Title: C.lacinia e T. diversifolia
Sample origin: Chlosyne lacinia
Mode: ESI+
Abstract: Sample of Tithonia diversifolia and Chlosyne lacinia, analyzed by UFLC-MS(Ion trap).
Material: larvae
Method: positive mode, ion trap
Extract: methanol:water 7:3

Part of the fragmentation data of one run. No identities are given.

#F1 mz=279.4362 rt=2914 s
mass;relative abundance
268.9922;4
261.2668;3
237.9597;9
221.1165;6
219.1359;100
211.1170;4
205.1499;24
201.1398;22
149.0291;14

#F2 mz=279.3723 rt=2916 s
mass;relative abundance
251.1573;6
223.1582;4
219.1472;100
205.1662;28
201.0994;18
149.1263;18

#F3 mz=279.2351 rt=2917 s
mass;relative abundance
261.1896;7
251.0452;12
233.1167;5
219.1381;100
205.2010;19
201.1107;13
167.1575;3
149.1038;20

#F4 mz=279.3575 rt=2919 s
mass;relative abundance
261.2659;7
250.9693;10
223.1624;4
219.1275;100
205.1433;6
204.7635;3
201.1763;15
149.0605;15

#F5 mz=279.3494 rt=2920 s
mass;relative abundance
261.1765;7
258.9637;5
256.0199;3
251.0222;12
219.1498;100
205.0943;15
201.0958;21
149.1128;44

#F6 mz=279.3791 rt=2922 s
mass;relative abundance
256.0795;3
251.0817;3
219.1398;100
215.1940;7
205.0893;11
201.1013;10
149.1253;23

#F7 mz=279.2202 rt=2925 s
mass;relative abundance
219.1422;100
205.2489;4
204.8440;10
201.0975;20
149.0905;30

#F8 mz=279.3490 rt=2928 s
mass;relative abundance
250.9762;8
219.1297;100
205.1544;25
204.8421;4
201.1027;29
199.1481;3
191.1041;5
149.1002;39

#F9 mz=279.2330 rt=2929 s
mass;relative abundance
237.9920;3
219.0979;100
205.1495;13
201.1168;15
149.1104;28

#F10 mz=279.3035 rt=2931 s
mass;relative abundance
250.9251;5
219.1272;100
205.1568;16
201.1211;24
149.1406;23

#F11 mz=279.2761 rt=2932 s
mass;relative abundance
251.0240;5
219.1182;100
205.1257;7
201.1667;19
191.1495;6
167.1481;4
149.1030;30

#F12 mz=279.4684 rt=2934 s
mass;relative abundance
233.1678;7
221.1479;3
219.1278;100
205.1508;13
201.1103;12
149.1449;25

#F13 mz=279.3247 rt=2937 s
mass;relative abundance
269.0885;5
255.9221;3
251.0860;5
233.0855;4
220.1586;3
219.1173;100
205.1432;16
201.1466;22
177.1482;6
149.1607;27

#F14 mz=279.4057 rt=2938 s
mass;relative abundance
255.9613;3
223.2732;3
219.1474;100
205.1793;11
201.1415;23
191.0854;4
149.0855;35

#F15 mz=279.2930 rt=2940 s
mass;relative abundance
261.2088;14
250.8968;3
233.1724;11
223.2422;5
219.1276;100
218.1483;3
205.1195;24
201.1234;36
149.1361;77

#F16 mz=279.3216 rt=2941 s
mass;relative abundance
261.2432;4
259.9296;4
233.2418;4
219.0953;100
205.0450;15
201.0994;17
149.0983;31

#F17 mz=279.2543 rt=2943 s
mass;relative abundance
261.2121;8
255.9923;4
250.9920;9
243.2108;10
220.1794;6
219.1540;100
205.1178;22
201.1121;7
191.1730;3
149.0816;19

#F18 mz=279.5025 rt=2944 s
mass;relative abundance
250.9268;9
219.1038;100
205.1167;11
201.1073;39
149.0952;21

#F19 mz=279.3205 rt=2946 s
mass;relative abundance
250.9293;4
219.1587;100
205.1085;7
201.1339;25
149.1159;25

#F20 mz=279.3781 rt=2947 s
mass;relative abundance
255.9921;4
251.0050;9
223.2105;4
219.1146;100
205.1160;31
201.1199;36
194.2420;6
149.1197;40

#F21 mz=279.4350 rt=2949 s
mass;relative abundance
250.9440;7
247.2732;3
233.2419;5
220.2107;7
219.1332;100
205.1404;13
201.1458;14
149.1032;30

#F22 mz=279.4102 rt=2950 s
mass;relative abundance
255.8611;4
219.1375;100
205.1930;14
201.0563;5
179.1794;4
161.2105;4
149.1509;21

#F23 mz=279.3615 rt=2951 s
mass;relative abundance
263.2423;3
255.8846;5
251.0786;9
238.2734;4
236.9919;6
233.1796;6
221.1482;4
220.0553;4
219.1438;98
215.2080;17
205.1794;7
201.1103;41
163.1166;4
149.1302;100

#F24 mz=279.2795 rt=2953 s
mass;relative abundance
256.0715;6
238.9296;3
219.1301;100
215.1484;3
205.2038;13
201.1653;14
197.2108;3
149.1555;57
145.0858;7

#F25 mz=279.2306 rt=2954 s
mass;relative abundance
276.9918;4
261.2106;3
251.0206;4
243.0620;4
219.2565;7
219.1084;100
205.2290;3
205.0515;17
201.2278;6
201.0470;11
187.2420;3
149.1226;48

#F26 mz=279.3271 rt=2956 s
mass;relative abundance
273.9296;3
261.2419;4
256.7424;4
250.9389;4
238.0503;5
219.1345;100
217.1798;3
205.1277;28
201.1927;17
149.1252;59

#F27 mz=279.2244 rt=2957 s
mass;relative abundance
256.9295;5
243.0547;3
238.0079;8
233.1168;6
222.1654;14
219.1516;100
205.2005;10
201.1240;14
172.1791;3
149.1249;29

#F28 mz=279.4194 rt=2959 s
mass;relative abundance
277.0231;4
261.1560;5
256.0856;3
250.8947;4
219.1074;100
205.1172;26
201.2507;4
201.0660;14
191.1802;6
190.2419;3
179.1795;3
149.1176;51
123.1169;6

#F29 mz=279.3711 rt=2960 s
mass;relative abundance
260.8981;4
251.2418;6
237.9296;10
223.2240;4
219.1267;100
205.1756;36
201.0230;11
149.1571;36

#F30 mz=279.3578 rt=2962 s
mass;relative abundance
223.1793;6
220.2106;6
219.1154;100
205.1062;34
201.2220;3
201.0698;39
190.8671;6
169.1797;5
149.1249;42

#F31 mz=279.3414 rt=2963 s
mass;relative abundance
261.1239;5
237.9466;4
234.9292;3
233.0907;4
219.1232;100
205.1502;26
201.0972;25
149.1112;58

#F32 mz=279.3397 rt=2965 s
mass;relative abundance
270.1483;3
260.9876;4
251.0092;5
223.1168;3
219.1368;100
205.2305;5
204.9773;8
201.1379;19
149.1305;33

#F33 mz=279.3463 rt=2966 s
mass;relative abundance
250.9637;6
219.1191;100
205.1826;13
204.7561;6
201.0688;22
149.1512;21
148.8817;6

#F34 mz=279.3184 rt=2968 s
mass;relative abundance
261.2007;4
250.9260;4
219.1373;100
215.1794;6
205.1201;8
201.0933;21
149.1062;32

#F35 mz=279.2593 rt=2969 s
mass;relative abundance
250.9108;5
219.1106;100
205.1337;17
201.1362;12
191.0444;3
183.1796;4
149.1528;57

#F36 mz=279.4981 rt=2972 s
mass;relative abundance
251.0014;4
219.1227;100
205.1864;9
201.1415;13
149.1108;31

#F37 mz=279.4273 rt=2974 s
mass;relative abundance
219.1353;100
205.0750;4
204.8344;10
201.0766;14
149.1258;29

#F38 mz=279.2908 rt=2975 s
mass;relative abundance
273.9921;3
261.2420;4
250.9461;4
223.1190;8
219.1409;100
205.1686;17
201.1257;12
149.1115;43

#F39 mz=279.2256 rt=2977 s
mass;relative abundance
219.1138;100
217.2730;3
205.0900;14
201.1261;21
149.1433;39

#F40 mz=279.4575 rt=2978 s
mass;relative abundance
261.2157;7
219.1024;100
205.1292;15
201.1920;17
149.0872;40

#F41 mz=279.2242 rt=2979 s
mass;relative abundance
261.1954;4
250.8981;4
238.0466;4
223.1796;5
219.1308;100
205.1330;14
201.1171;17
191.1508;6
184.1796;4
149.1012;78

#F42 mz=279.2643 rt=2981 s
mass;relative abundance
261.1457;9
250.9951;4
243.1381;4
219.1152;100
207.0547;3
205.0854;36
201.1632;19
149.1169;42

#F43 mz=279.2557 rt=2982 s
mass;relative abundance
250.9925;4
243.2508;4
219.1657;100
205.1813;19
204.8857;9
201.1053;21
149.0987;60

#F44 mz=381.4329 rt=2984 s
mass;relative abundance
293.2361;11
279.2061;11
275.1813;20
261.1780;60
243.1678;100
233.1987;12
225.1807;26
215.1911;47
201.1703;20
197.1893;20
187.1869;16
184.1484;11
181.1506;25
169.2156;11

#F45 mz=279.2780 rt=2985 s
mass;relative abundance
243.0385;6
219.1151;100
217.1794;5
205.1198;16
201.1704;15
199.0727;4
149.1228;42

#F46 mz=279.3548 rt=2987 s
mass;relative abundance
261.0857;6
250.9464;9
219.1161;100
205.0620;20
201.1561;10
199.0231;4
165.1480;5
153.1171;6
149.1369;47

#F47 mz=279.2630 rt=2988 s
mass;relative abundance
251.0050;6
219.1213;100
205.1864;10
204.9656;6
201.1258;15
149.1294;32

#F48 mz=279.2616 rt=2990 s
mass;relative abundance
251.0234;4
219.1158;100
205.0926;27
201.1014;8
149.1180;33

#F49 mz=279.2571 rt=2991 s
mass;relative abundance
243.1029;7
232.2105;3
219.1382;100
214.2732;4
205.1336;14
201.1220;13
149.0944;47

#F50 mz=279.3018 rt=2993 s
mass;relative abundance
220.0230;4
219.1170;100
215.1796;6
205.1568;34
201.1302;10
195.1793;4
191.1908;8
167.1793;3
149.1344;57

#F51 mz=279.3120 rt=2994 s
mass;relative abundance
250.9786;4
238.0233;4
219.1175;100
205.1642;25
201.1379;14
149.1418;37

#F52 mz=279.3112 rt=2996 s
mass;relative abundance
273.9921;4
263.2415;3
261.1384;6
256.0542;5
254.9605;8
222.9962;5
219.1232;100
205.2067;11
201.1728;14
191.2007;5
171.0854;4
149.0751;57

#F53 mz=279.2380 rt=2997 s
mass;relative abundance
261.1796;4
243.1836;3
238.0542;5
233.2109;3
223.0992;7
219.1194;100
205.0881;39
201.2444;3
201.0747;21
191.0609;7
149.1187;35

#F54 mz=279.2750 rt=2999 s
mass;relative abundance
238.0244;4
233.2106;6
219.1062;76
218.1170;13
205.1578;32
201.1437;58
190.9921;5
157.1173;5
149.1361;100

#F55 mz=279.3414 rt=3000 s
mass;relative abundance
219.1441;100
205.1780;25
201.1403;8
149.1392;33

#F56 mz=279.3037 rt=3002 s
mass;relative abundance
220.2251;5
219.1369;100
205.1952;4
205.0555;23
201.1039;10
191.1485;9
171.1169;4
149.1288;37

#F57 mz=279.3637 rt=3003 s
mass;relative abundance
250.8702;3
245.2420;9
219.1413;100
215.0860;4
205.0970;15
201.1041;16
149.0897;56

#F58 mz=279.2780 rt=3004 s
mass;relative abundance
251.0038;5
247.2107;3
219.1321;100
205.1087;14
201.1064;20
149.1290;41

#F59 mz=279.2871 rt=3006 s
mass;relative abundance
250.9446;9
219.1134;100
205.1462;30
201.1332;23
191.2246;4
191.0583;5
149.1679;63

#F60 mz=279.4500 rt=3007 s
mass;relative abundance
262.0856;5
243.1796;7
219.1204;100
217.0859;6
205.2016;12
204.9926;12
201.1067;31
199.0545;5
149.1111;27

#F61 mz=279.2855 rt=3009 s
mass;relative abundance
261.0756;8
256.0241;5
237.8985;5
219.1402;100
215.2107;6
205.1720;20
201.1261;13
177.0543;4
149.1066;62

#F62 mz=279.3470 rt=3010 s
mass;relative abundance
223.1338;6
221.1794;4
219.1256;100
205.1553;10
204.9495;14
201.1501;10
167.0643;4
155.1794;4
149.1065;40

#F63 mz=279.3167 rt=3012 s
mass;relative abundance
219.1302;100
205.1508;30
201.0772;15
149.1185;68

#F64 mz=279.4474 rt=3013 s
mass;relative abundance
223.2099;4
219.1296;100
205.1095;11
201.1350;29
173.1443;9
149.1072;39

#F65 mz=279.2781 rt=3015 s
mass;relative abundance
255.9047;4
221.1218;7
219.1195;100
205.1537;29
201.1212;21
149.1299;54
122.1485;4

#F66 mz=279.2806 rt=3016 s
mass;relative abundance
219.1227;100
205.1222;27
201.1379;13
167.2132;3
149.1409;40

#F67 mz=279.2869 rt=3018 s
mass;relative abundance
237.1795;11
232.9701;8
223.0915;5
219.1239;100
215.0230;4
205.1285;29
201.0964;25
149.1164;64

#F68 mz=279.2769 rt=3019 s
mass;relative abundance
261.2992;6
219.1150;100
215.2105;4
205.1333;22
203.1469;4
201.0991;14
191.0543;4
149.1244;36

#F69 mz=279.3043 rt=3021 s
mass;relative abundance
261.1193;3
250.9921;4
219.1575;100
205.1461;36
201.0691;5
167.1070;4
165.1795;3
149.1398;76

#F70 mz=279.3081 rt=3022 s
mass;relative abundance
242.0234;4
223.1643;5
219.1387;72
215.1795;3
213.9925;4
205.1372;21
201.1118;14
149.1365;100

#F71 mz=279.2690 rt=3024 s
mass;relative abundance
261.2108;6
255.9609;4
243.0858;4
238.0007;6
219.1148;100
205.0925;34
201.1203;30
191.0546;6
187.0855;6
168.1480;4
149.1035;38

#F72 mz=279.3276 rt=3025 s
mass;relative abundance
250.8730;4
243.2734;7
222.8999;7
219.0972;100
205.1324;21
204.8300;9
201.1013;12
163.0858;4
149.0948;55

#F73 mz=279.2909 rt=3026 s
mass;relative abundance
256.0465;5
219.1168;100
205.0961;28
201.1167;16
149.0729;57

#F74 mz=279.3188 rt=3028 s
mass;relative abundance
275.1197;6
219.1096;100
205.1223;48
201.1248;20
167.0862;6
149.1054;69

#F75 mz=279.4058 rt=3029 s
mass;relative abundance
261.3188;8
237.2425;5
219.1062;100
205.1435;12
201.1295;9
170.9296;3
165.2106;3
149.1329;38

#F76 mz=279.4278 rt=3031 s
mass;relative abundance
261.1488;4
251.0232;3
219.1334;100
215.0545;3
205.0995;27
201.0741;12
149.1152;49

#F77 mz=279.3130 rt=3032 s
mass;relative abundance
261.0765;6
243.1482;6
219.1328;100
205.2205;6
205.0795;23
201.1280;19
191.2131;4
149.1317;50

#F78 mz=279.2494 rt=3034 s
mass;relative abundance
251.1939;7
223.1960;4
219.1508;100
205.1311;21
204.8169;3
201.1484;16
149.1645;40
143.0230;3

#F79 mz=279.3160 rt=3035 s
mass;relative abundance
251.1168;4
219.1048;78
205.0991;27
201.1068;17
199.0410;6
149.1411;100

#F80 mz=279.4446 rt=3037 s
mass;relative abundance
219.1408;100
205.2091;4
205.0588;23
201.1063;16
149.1498;40

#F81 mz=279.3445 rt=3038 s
mass;relative abundance
261.1866;9
249.9969;4
243.2067;8
219.1468;100
205.1320;18
201.1131;9
191.0543;3
149.0717;40
145.1796;3

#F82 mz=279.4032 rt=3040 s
mass;relative abundance
261.0857;3
220.0480;4
219.1355;100
205.1006;31
201.0972;25
149.0966;37

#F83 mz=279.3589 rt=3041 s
mass;relative abundance
219.1380;100
215.0928;5
205.1287;37
201.1615;17
149.1059;82

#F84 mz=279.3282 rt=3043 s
mass;relative abundance
261.2172;9
243.2160;4
223.1236;4
219.1052;100
205.1141;37
201.0936;10
149.1354;59

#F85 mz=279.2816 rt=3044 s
mass;relative abundance
233.1859;4
223.1396;3
219.1410;100
215.2421;4
205.1384;40
201.1252;20
149.1324;61

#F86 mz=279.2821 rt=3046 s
mass;relative abundance
243.1795;4
219.1294;100
205.1509;61
201.1263;23
191.1172;4
183.0231;4
149.1183;81

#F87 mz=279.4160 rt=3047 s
mass;relative abundance
261.1817;4
223.1575;5
219.1366;100
205.1475;57
201.1083;28
149.1070;56

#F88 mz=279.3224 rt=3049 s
mass;relative abundance
242.9918;4
219.1233;100
215.2427;4
205.1179;41
201.1821;18
187.2106;4
149.1279;90

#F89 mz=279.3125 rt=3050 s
mass;relative abundance
261.1357;5
243.2108;5
222.2108;5
219.1337;100
205.1868;27
201.1271;14
191.0854;3
173.0785;4
149.1071;53

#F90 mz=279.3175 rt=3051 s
mass;relative abundance
219.1413;100
205.0753;13
201.1195;12
161.0857;4
149.0905;42

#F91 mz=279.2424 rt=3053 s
mass;relative abundance
261.1368;4
255.9045;4
219.1298;89
205.1314;27
201.0270;10
149.1190;100
125.1481;4
